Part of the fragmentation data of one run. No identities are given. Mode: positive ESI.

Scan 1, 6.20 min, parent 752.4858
mass/charge: 752.4858; 749.4529; 749.9539; 133.0862; 177.1122; 89.0601; 750.4557; 551.3040; 221.1392; 291.2313; 265.1659; 243.1527; 227.2002; 247.2055
Int.: 100; 5; 5; 5; 3; 3; 3; 2; 2; 2; 2; 1; 1; 1

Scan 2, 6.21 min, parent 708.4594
mass/charge: 708.4592; 133.0861; 705.4241; 89.0599; 705.9262; 507.2793; 177.1125; 221.1390; 291.2312; 243.1515; 706.4268; 199.1261; 247.2058; 121.0652
Int.: 100; 5; 4; 4; 4; 4; 3; 2; 2; 2; 2; 2; 2; 2

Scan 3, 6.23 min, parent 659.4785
mass/charge: 227.2010; 228.2041; 659.4775; 641.4474; 133.0858; 89.0599
Int.: 100; 15; 13; 9; 7; 7

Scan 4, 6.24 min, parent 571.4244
mass/charge: 227.2008; 228.2044; 553.3948; 571.4244; 133.0857; 89.0598; 554.4001
Int.: 100; 16; 13; 8; 6; 5; 4

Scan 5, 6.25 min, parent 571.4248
mass/charge: 227.2010; 228.2044; 553.3955; 571.4261; 133.0858; 89.0596
Int.: 100; 17; 13; 8; 5; 5

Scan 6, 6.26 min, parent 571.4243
mass/charge: 227.2010; 228.2042; 553.3950; 571.4250; 133.0855; 89.0603
Int.: 100; 17; 13; 8; 5; 4

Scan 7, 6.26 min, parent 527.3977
mass/charge: 227.2008; 228.2040; 509.3694; 510.3731; 133.0855; 527.3987; 89.0599
Int.: 100; 16; 14; 4; 4; 4; 4

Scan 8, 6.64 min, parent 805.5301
mass/charge: 805.5295; 802.5760; 804.0034; 171.1187; 803.5732; 133.0848; 801.5027; 177.1098; 801.5577; 803.5058; 175.1471; 742.4140; 326.2782; 729.3974; 511.2999; 173.1346; 195.1159; 369.2811; 211.1488; 507.2793; 751.4053; 89.0590
Int.: 100; 3; 3; 3; 3; 2; 2; 2; 2; 2; 2; 2; 2; 2; 2; 2; 2; 2; 2; 2; 2; 2

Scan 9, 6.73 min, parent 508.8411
mass/charge: 255.2314; 227.2013; 507.2971; 89.0607; 256.2322; 133.0869; 506.3161; 500.3239; 228.2045
Int.: 100; 52; 13; 12; 10; 7; 6; 5; 5

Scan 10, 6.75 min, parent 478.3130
mass/charge: 255.2328; 256.2335; 89.0606; 307.1166; 177.1105; 166.0883; 476.2897; 363.1690
Int.: 100; 17; 14; 5; 5; 5; 5; 4

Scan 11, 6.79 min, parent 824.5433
mass/charge: 824.5430; 255.2321; 595.3294; 256.2350; 820.5867
Int.: 100; 3; 3; 2; 2

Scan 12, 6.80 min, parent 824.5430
mass/charge: 824.5427; 256.2362; 595.3303; 255.2319; 820.5890; 821.5896
Int.: 100; 3; 3; 3; 2; 1

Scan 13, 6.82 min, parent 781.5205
mass/charge: 779.5136; 781.5209
Int.: 100; 10

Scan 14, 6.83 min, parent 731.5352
mass/charge: 255.2322; 731.5364; 256.2356; 713.5062; 133.0858; 89.0602
Int.: 100; 28; 18; 10; 6; 5

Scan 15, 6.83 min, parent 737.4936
mass/charge: 735.4877; 737.4942
Int.: 100; 10

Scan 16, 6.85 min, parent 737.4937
mass/charge: 735.4880; 737.4939
Int.: 100; 11

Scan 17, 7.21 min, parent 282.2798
mass/charge: 282.2823; 265.2567; 83.0857; 199.1994; 123.1173; 125.0930; 109.1020; 184.1679; 81.0685; 85.0279; 95.0844; 111.1146; 226.2170; 247.2372; 200.8568; 237.8733; 264.2700; 209.1774; 242.2848; 115.0527; 243.2371; 97.0988
Int.: 100; 14; 12; 9; 9; 9; 8; 8; 8; 8; 7; 7; 7; 7; 6; 6; 6; 6; 6; 6; 6; 5

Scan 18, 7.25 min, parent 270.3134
mass/charge: 228.2324; 229.2364; 157.1017; 95.0739; 96.0942; 143.9895; 169.0477; 81.0708
Int.: 100; 75; 56; 50; 50; 48; 47; 41

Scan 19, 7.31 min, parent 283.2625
mass/charge: 283.2668; 170.1662; 263.2443; 149.1313; 150.1308; 281.2594; 172.1141; 177.1616; 140.1152; 125.0974; 137.1327; 97.1002; 123.1105; 147.1202; 181.1527; 213.1986; 176.1553; 99.0829; 206.2017
Int.: 100; 14; 11; 10; 10; 10; 9; 9; 9; 8; 8; 7; 7; 7; 7; 7; 6; 6; 6

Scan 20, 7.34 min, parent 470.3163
mass/charge: 283.2631; 284.2677; 470.3155; 285.2686; 89.0596; 133.0837
Int.: 100; 13; 8; 5; 5; 4

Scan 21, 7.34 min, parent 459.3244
mass/charge: 283.2625; 284.2668; 133.0856; 89.0607; 177.1115; 221.1374
Int.: 100; 30; 23; 23; 13; 9

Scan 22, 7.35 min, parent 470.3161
mass/charge: 283.2641; 284.2682; 239.2367; 89.0591; 188.1021
Int.: 100; 24; 9; 6; 5

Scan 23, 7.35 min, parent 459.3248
mass/charge: 283.2627; 89.0596; 133.0867; 177.1120; 284.2669; 221.1407; 155.1000; 310.3136
Int.: 100; 27; 18; 18; 18; 6; 6; 5

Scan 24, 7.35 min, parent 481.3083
mass/charge: 481.3092; 283.2629; 133.0864; 284.2660; 89.0618; 177.1118; 221.1379; 109.0996; 87.0465; 171.1376; 221.2246; 479.3333; 134.0892
Int.: 100; 62; 16; 12; 9; 8; 6; 5; 4; 3; 3; 3; 3

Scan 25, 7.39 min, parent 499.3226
mass/charge: 499.3238; 135.1153; 497.3365; 121.1020; 261.2609; 95.0859; 178.1683; 144.9284; 151.1510; 163.1514; 79.0556; 81.0689; 93.0705; 353.2375; 437.3334; 441.3206; 307.2505; 107.0668; 137.1335; 192.0990; 262.2550; 176.1546
Int.: 100; 7; 7; 6; 6; 5; 4; 4; 4; 4; 3; 3; 3; 3; 3; 3; 3; 3; 3; 3; 3; 3

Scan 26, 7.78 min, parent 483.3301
mass/charge: 481.3522; 481.5724; 483.3264; 300.2197; 291.2269; 480.3364; 109.0677; 131.9538; 297.2692; 89.0637; 102.0753; 130.8354; 267.1371; 333.7429; 224.8820; 227.1910; 283.1770; 341.3109; 87.0419; 133.0967; 283.2565; 163.1512
Int.: 100; 11; 11; 9; 9; 9; 8; 8; 8; 8; 8; 8; 8; 8; 7; 6; 6; 6; 6; 6; 6; 6

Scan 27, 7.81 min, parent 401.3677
mass/charge: 109.1030; 127.1136; 297.2796; 365.3541; 239.2399; 399.2595; 383.3160; 283.2715; 158.1258; 84.0863; 79.0529; 168.0804; 244.0333; 167.1637; 110.1053; 255.2204; 383.3577; 399.3070; 202.1324
Int.: 100; 35; 17; 16; 12; 9; 8; 7; 7; 7; 6; 6; 6; 5; 5; 5; 5; 5; 4

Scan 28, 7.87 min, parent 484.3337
mass/charge: 311.2943; 312.2965; 188.1018; 185.1427; 139.1157; 123.1192; 89.0620; 95.0859; 369.2660; 313.2950; 115.1096; 481.4923
Int.: 100; 22; 8; 7; 6; 6; 6; 6; 5; 5; 5; 4

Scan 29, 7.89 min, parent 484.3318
mass/charge: 311.2940; 312.2991; 133.0852; 267.2685; 166.0909; 89.0583; 95.0850; 185.1373
Int.: 100; 20; 8; 6; 6; 5; 5; 4

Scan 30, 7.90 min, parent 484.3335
mass/charge: 311.2959; 312.3006; 267.2749; 89.0601; 481.3488; 166.0918; 173.1524; 188.1034; 351.2010; 144.0772; 81.0310; 121.1034
Int.: 100; 26; 14; 11; 8; 7; 7; 5; 5; 4; 4; 4

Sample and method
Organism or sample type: Homo sapiens
Instrument: maXis impact HD
Extract: 90% ethanol-water
Method: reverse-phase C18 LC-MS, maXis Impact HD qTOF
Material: stool (fecal swab)
Title: American Gut Phase 1 - Metabolomics
MassIVE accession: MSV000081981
